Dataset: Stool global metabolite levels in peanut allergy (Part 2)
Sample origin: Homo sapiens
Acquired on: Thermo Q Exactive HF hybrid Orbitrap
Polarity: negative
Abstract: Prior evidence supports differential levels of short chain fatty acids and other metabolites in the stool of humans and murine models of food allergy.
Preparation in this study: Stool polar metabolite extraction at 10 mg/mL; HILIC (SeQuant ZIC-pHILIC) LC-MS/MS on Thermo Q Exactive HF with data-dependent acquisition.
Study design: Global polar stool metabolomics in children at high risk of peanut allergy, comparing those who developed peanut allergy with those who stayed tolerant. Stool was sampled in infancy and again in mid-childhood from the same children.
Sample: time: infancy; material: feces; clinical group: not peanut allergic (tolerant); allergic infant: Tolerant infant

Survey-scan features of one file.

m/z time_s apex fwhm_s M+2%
89.0383 1023 6.8e4 9 -
180.0872 1023 6.5e4 33 -
102.0551 1023 4.8e4 48 -
89.0385 1026 6.5e4 14 -
246.9296 1027 6.3e4 118 -
103.0391 1027 4.2e4 35 -
74.9927 1029 2.6e5 175 -
101.0234 1029 1.6e5 61 -
89.0081 1029 7.2e4 31 -
91.0389 1031 6.9e4 7 -
111.0192 1031 4.7e4 14 -
129.0549 1033 4.1e4 19 -
122.9668 1035 1.6e5 60 -
156.9426 1035 1.3e5 135 -
171.1385 1035 5.8e4 159 -
111.0191 1042 4.9e4 15 -
143.1071 1043 1.8e5 233 -
121.0287 1044 1.6e5 320 -
89.0383 1049 7.0e4 9 -
96.9764 1049 4.4e4 35 -
101.0598 1051 9.4e4 85 -
103.0391 1051 5.3e4 15 -
98.9659 1051 4.1e4 21 -
91.0389 1052 8.6e4 120 -
285.1542 1052 7.1e4 25 -
216.0598 1052 6.5e4 28 -
89.0392 1052 5.2e4 7 -
94.9627 1052 4.0e4 31 -
171.0746 1053 1.1e5 20 -
132.0851 1053 1.0e5 19 -
111.0190 1053 4.7e4 15 -
237.0465 1053 4.4e4 24 -
189.0726 1053 4.0e4 25 -
76.9689 1054 4.6e4 546 -
128.0346 1054 4.0e4 26 -
215.0645 1056 8.6e4 25 -
89.0383 1056 6.9e4 13 -
246.1206 1056 5.0e4 24 -
131.1084 1056 4.1e4 17 -
183.1246 1057 5.4e4 21 -
103.0390 1057 5.4e4 11 -
343.0109 1057 4.1e4 28 -
176.0712 1058 3.9e4 169 -
134.9605 1064 6.5e4 96 -
74.9897 1064 5.7e4 249 -
75.0076 1064 4.2e4 238 -
89.0387 1067 6.9e4 9 -
96.9591 1067 5.6e4 39 -
111.0192 1068 5.6e4 27 -
93.0003 1068 5.4e4 87 -
95.9791 1070 8.2e4 651 -
129.0550 1070 4.9e4 59 -
102.0551 1071 4.0e4 21 -
89.0383 1072 6.2e4 10 -
105.9350 1073 4.5e4 36 -
89.0079 1075 6.2e4 10 -
194.9054 1076 4.5e4 87 -
116.9277 1079 1.5e5 73 -
89.0387 1079 7.0e4 9 -
89.0084 1079 6.9e4 16 -
244.1665 1079 5.6e4 24 -
101.0234 1087 1.3e5 139 -
89.0080 1087 6.7e4 9 -
122.9667 1089 1.5e5 11 -
156.9426 1089 1.3e5 35 -
140.9650 1091 1.2e5 72 -
111.0191 1091 4.2e4 30 -
94.9919 1091 4.0e4 44 -
317.1467 1092 2.3e5 29 -
105.9350 1092 3.9e4 23 -
89.0385 1093 6.7e4 12 -
89.0080 1093 6.3e4 5 -
89.0083 1100 6.4e4 8 -
103.0391 1100 4.7e4 48 -
122.9668 1102 1.6e5 10 -
129.0550 1102 4.1e4 18 -
116.9277 1103 9.7e4 35 -
89.0384 1106 6.7e4 23 -
134.9604 1106 6.2e4 17 -
89.0079 1107 6.8e4 20 -
93.0179 1110 4.1e4 23 -
94.9919 1114 4.9e4 29 -
111.0191 1117 4.4e4 17 -
89.0390 1117 4.3e4 11 -
89.0385 1118 7.9e4 44 -
122.9668 1121 1.6e5 42 -
156.9426 1123 1.4e5 48 -
222.9145 1124 9.1e4 78 -
94.9919 1124 5.8e4 15 -
111.0192 1124 4.0e4 21 -
162.9596 1126 1.3e5 227 -
228.9316 1126 1.2e5 81 -
180.9576 1126 8.6e4 73 10
246.9296 1128 6.4e4 73 -
145.0976 1129 8.4e4 9 -
294.9035 1129 5.7e4 77 -
140.9649 1132 1.3e5 23 -
188.9389 1133 2.2e5 225 -
129.0550 1135 4.3e4 28 -
89.0081 1136 7.0e4 26 -
103.0392 1137 4.1e4 23 -
116.9277 1138 4.6e4 14 -
94.9918 1140 7.1e4 12 -
89.0083 1141 7.2e4 13 -
96.9764 1142 4.2e4 21 -
96.9591 1144 5.5e4 71 -
281.2482 1145 4.4e4 7 -
92.0206 1146 6.8e4 175 -
105.9350 1146 4.5e4 52 -
105.9351 1148 4.1e4 38 -
111.0191 1149 4.8e4 18 -
134.9604 1152 7.4e4 104 -
145.1290 1153 1.5e5 10 -
98.9658 1153 4.6e4 35 -
230.0755 1154 1.5e5 29 -
89.0385 1154 8.4e4 19 -
219.0659 1154 8.0e4 28 -
145.0652 1155 1.6e5 7 3
145.1280 1155 7.7e4 10 -
129.0550 1155 5.5e4 47 -
233.1547 1155 4.5e4 74 -
165.0551 1155 4.0e4 107 -
115.0756 1156 1.1e5 263 -
146.0947 1156 5.2e4 17 -
103.0390 1156 4.5e4 19 -
91.0388 1158 8.6e4 10 -
319.0631 1158 6.3e4 25 -
419.1500 1158 4.8e4 19 -
96.9763 1158 4.4e4 15 -
313.1858 1159 1.7e5 21 -
251.0623 1159 1.1e5 25 -
203.0883 1159 9.2e4 29 -
89.0387 1159 8.5e4 13 -
291.0550 1159 7.8e4 30 -
174.9854 1159 5.5e4 99 -
102.0551 1159 4.9e4 22 -
169.0976 1159 4.5e4 24 -
164.0711 1159 4.3e4 55 -
157.1228 1160 1.8e5 314 -
153.1118 1160 1.7e5 19 -
121.0287 1160 1.6e5 150 -
101.0598 1161 8.6e4 111 -
129.0550 1161 5.9e4 43 -
111.0191 1163 5.5e4 29 -
143.1071 1164 1.5e5 181 -
171.1385 1164 7.2e4 76 -
96.9590 1164 4.6e4 50 -
102.0551 1164 4.3e4 13 -
94.9631 1164 3.9e4 37 -
88.0394 1165 1.7e5 326 -
128.0345 1166 4.6e4 51 -
98.0237 1166 3.9e4 42 -
94.9919 1170 6.3e4 29 -
93.0178 1170 4.9e4 44 -
357.0267 1172 5.1e4 42 -
98.9658 1172 4.2e4 24 -
105.9350 1173 4.3e4 20 -
222.9144 1175 4.2e4 10 -
89.0084 1177 8.5e4 35 -
94.9919 1180 7.4e4 19 -
89.0382 1180 7.2e4 8 -
93.0003 1180 6.0e4 100 -
172.9574 1183 1.4e5 297 -
93.0178 1184 4.6e4 9 -
89.0387 1188 7.3e4 8 -
89.0384 1192 6.8e4 11 -
94.9919 1194 7.4e4 9 -
89.0080 1194 7.4e4 28 -
116.9276 1194 4.7e4 40 -
111.0191 1196 4.4e4 47 -
93.0003 1200 5.1e4 13 -
105.9350 1205 4.4e4 41 -
89.0385 1206 7.4e4 16 -
103.0391 1206 4.5e4 33 -
116.9277 1210 4.0e4 25 -
96.9591 1212 4.0e4 41 -
98.9658 1214 3.9e4 40 -
89.0382 1215 5.0e4 13 -
129.0549 1221 4.1e4 22 -
195.0858 1223 5.7e4 23 -
87.0077 1224 6.7e4 203 -
89.0386 1225 6.7e4 17 -
94.9918 1234 9.2e4 41 -
89.0082 1234 7.6e4 25 -
93.0179 1234 4.3e4 18 -
128.0346 1237 4.1e4 17 -
89.0383 1238 7.0e4 12 -
129.0550 1240 4.2e4 21 -
101.0234 1243 9.3e4 55 -
89.0078 1243 5.7e4 7 -
136.0761 1243 4.8e4 14 -
98.9659 1243 4.3e4 27 -
89.0388 1246 7.1e4 7 -
116.9277 1246 6.0e4 45 -
122.9668 1247 1.7e5 188 -
134.9605 1248 7.7e4 62 -
93.0179 1251 4.5e4 12 -
89.0383 1252 7.1e4 10 -
111.0191 1254 4.4e4 12 -
89.0084 1255 7.6e4 5 -
91.0389 1256 8.7e4 62 -
140.9649 1257 1.2e5 91 -
93.0003 1257 6.8e4 126 -
129.0549 1259 4.7e4 14 -
111.0192 1259 4.2e4 8 -
93.0179 1264 4.0e4 23 -
140.9649 1268 1.3e5 21 -
101.0598 1268 7.9e4 95 -
89.0382 1273 6.9e4 8 -
111.0191 1273 4.6e4 37 -
116.9277 1274 5.1e4 15 -
89.0084 1279 7.6e4 20 -
129.0550 1282 4.7e4 22 -
117.0185 1283 1.9e5 141 -
101.0234 1283 8.2e4 87 -
93.0178 1283 4.0e4 9 -
91.0388 1286 8.1e4 22 -
98.9658 1287 4.1e4 48 -
89.0385 1289 7.7e4 41 -
105.9349 1296 3.9e4 18 -
89.0081 1297 7.4e4 6 -
140.9649 1299 1.3e5 11 8
145.0976 1299 4.9e4 36 -
105.9350 1304 4.3e4 19 -
89.0085 1306 7.5e4 6 -
162.9596 1308 1.5e5 238 -
134.9604 1308 7.1e4 57 -
89.0383 1310 7.2e4 8 -
116.9277 1311 5.5e4 26 -
74.9927 1318 2.8e5 267 -
246.9296 1318 9.0e4 297 -
140.9649 1319 1.3e5 31 -
89.0085 1328 7.3e4 8 -
111.0191 1328 4.4e4 16 -
128.0346 1332 4.1e4 46 -
166.0538 1334 8.8e4 277 -
111.0191 1334 4.1e4 33 -
116.9277 1335 4.8e4 17 -
129.0550 1335 4.4e4 50 -
159.0921 1339 4.3e4 59 -
93.0178 1339 4.0e4 67 -
89.0085 1340 7.2e4 8 -
89.0385 1341 7.6e4 10 -
101.0598 1342 7.5e4 38 -
134.9604 1342 7.1e4 13 -
394.8506 1344 4.2e4 187 -
89.0081 1345 7.8e4 8 -
89.0084 1349 7.6e4 6 -
98.9658 1349 4.1e4 34 -
157.1228 1354 1.5e5 168 -
129.0550 1354 4.4e4 54 -
89.0386 1355 8.1e4 16 -
116.9277 1355 4.2e4 24 -
328.8791 1359 5.0e4 345 -
312.9017 1359 4.6e4 338 -
227.9153 1359 4.1e4 127 -
91.0388 1360 8.2e4 33 -
80.0107 1360 4.7e4 195 -
174.9855 1361 4.7e4 164 -
96.9764 1361 4.1e4 31 -
96.9591 1369 4.3e4 74 -
143.1071 1370 1.8e5 121 -
122.9668 1370 1.5e5 25 -
115.0756 1370 1.2e5 334 -
101.0598 1370 7.9e4 50 -
111.0191 1370 4.5e4 19 -
89.0084 1372 7.8e4 10 -
89.0386 1374 6.8e4 13 -
89.0081 1375 7.9e4 23 -
174.9854 1375 3.9e4 22 -
89.0085 1379 6.4e4 5 -
89.0386 1381 8.0e4 9 -
98.9658 1381 4.2e4 59 -
222.9145 1382 1.2e5 381 -
101.0234 1382 7.3e4 27 -
89.0080 1384 7.5e4 9 -
89.0383 1390 7.1e4 4 -
180.9576 1391 1.2e5 331 -
116.9277 1391 4.8e4 31 -
262.9074 1392 4.6e4 318 -
101.0234 1395 7.0e4 25 -
93.0003 1396 7.4e4 128 -
89.0383 1397 8.1e4 7 -
93.0178 1397 4.4e4 27 -
116.0708 1401 1.8e5 335 -
122.9668 1401 1.5e5 34 -
89.0087 1401 5.5e4 8 -
129.0549 1401 4.4e4 6 -
116.9277 1404 4.4e4 23 -
89.0081 1407 8.4e4 37 -
92.0206 1407 7.5e4 270 -
91.0389 1408 9.7e4 42 -
129.0549 1408 5.1e4 9 -
101.0234 1409 6.3e4 17 -
89.0384 1412 8.0e4 18 -
288.8866 1413 4.6e4 291 -
89.0380 1414 5.0e4 15 -
247.9117 1421 5.6e4 277 -
96.9764 1421 4.1e4 15 -
129.0550 1424 4.3e4 13 -
122.9668 1427 1.5e5 22 -
93.0178 1427 4.2e4 17 -
89.0386 1428 8.2e4 16 -
140.9649 1430 1.2e5 143 -
121.0287 1432 1.7e5 321 -
117.0184 1435 1.9e5 35 -
89.0081 1435 8.2e4 6 -
129.0550 1435 4.5e4 26 -
116.9277 1435 4.3e4 21 -
92.0334 1435 4.0e4 85 -
74.9927 1436 2.8e5 141 -
91.0388 1436 7.8e4 8 -
122.9667 1437 1.4e5 12 -
89.0382 1442 7.0e4 10 -
89.0084 1451 7.7e4 9 -
93.0178 1451 4.4e4 38 -
122.9668 1453 1.4e5 22 -
89.0386 1454 7.9e4 12 -
134.9604 1455 8.8e4 137 -
116.9277 1455 4.0e4 14 -
111.0191 1462 3.9e4 53 -
89.0081 1463 8.0e4 17 -
129.0550 1464 4.6e4 47 -
89.0381 1470 5.7e4 9 -
89.0085 1479 7.6e4 15 -
105.9350 1482 4.5e4 24 -
98.9658 1482 3.9e4 31 -
166.0537 1484 8.5e4 107 -
161.0449 1484 4.5e4 91 -
88.0394 1487 1.1e5 27 -
101.0598 1488 6.4e4 73 -
101.0234 1491 6.7e4 92 -
89.0387 1492 8.5e4 17 -
116.9278 1494 4.4e4 27 -
93.0178 1494 4.4e4 34 -
394.8508 1496 5.1e4 158 -
80.0107 1501 8.2e4 23 -
89.0083 1503 8.9e4 24 -
91.0389 1507 9.6e4 104 -
89.0383 1511 8.8e4 19 -
93.0178 1511 4.2e4 13 -
89.0080 1515 8.8e4 19 -
101.0598 1516 6.1e4 33 -
129.0549 1516 5.0e4 36 -
101.0026 1517 4.2e4 24 -
89.0084 1520 8.6e4 12 -
111.0192 1520 4.1e4 23 -
128.0345 1520 4.0e4 26 -
92.0333 1520 4.0e4 37 -
92.0205 1524 7.6e4 151 -
417.8552 1524 4.6e4 21 -
100.9661 1524 4.5e4 5 -
89.0379 1525 4.9e4 5 -
291.8950 1527 8.2e4 133 -
84.9896 1527 4.8e4 42 -
89.0385 1529 8.9e4 21 -
93.0178 1529 4.3e4 13 -
98.9658 1529 4.3e4 36 -
101.0234 1530 6.0e4 26 -
140.9649 1534 9.6e4 6 -
103.0389 1534 4.2e4 19 -
101.0598 1536 5.9e4 23 -
140.9773 1536 4.5e4 46 -
89.0385 1539 9.2e4 9 -
250.9202 1541 5.4e4 85 -
129.0549 1546 6.2e4 51 -
283.9062 1546 4.5e4 75 -
88.0394 1547 1.0e5 21 -
303.9024 1547 5.2e4 80 -
101.9799 1547 4.3e4 16 -
98.9658 1547 4.1e4 35 -
96.9871 1549 5.6e4 20 -
364.8730 1551 5.0e4 112 -
89.0383 1553 9.3e4 11 -
93.0003 1553 7.6e4 122 -
91.0388 1554 8.8e4 14 -
101.0597 1554 5.5e4 8 -
105.9350 1554 4.1e4 29 -
356.8845 1555 5.7e4 111 -
161.0450 1555 4.5e4 105 -
143.1071 1556 1.6e5 191 -
311.8913 1556 4.9e4 75 -
336.8884 1558 5.4e4 79 -
101.0597 1559 6.6e4 5 -
101.0234 1560 6.4e4 13 -
91.0389 1564 8.1e4 16 -
76.9689 1564 4.1e4 127 -
88.0394 1566 1.0e5 59 -
89.0381 1566 8.4e4 12 -
101.9798 1566 4.8e4 25 -
101.0597 1567 6.3e4 22 -
115.0392 1567 4.6e4 16 -
111.0191 1567 4.5e4 27 -
347.8854 1568 1.9e5 40 -
140.9649 1570 1.2e5 34 -
98.9659 1570 4.0e4 26 -
367.8817 1571 1.3e5 43 -
101.0027 1571 1.1e5 5 -
356.9040 1571 6.0e4 44 -
145.0058 1571 5.0e4 5 -
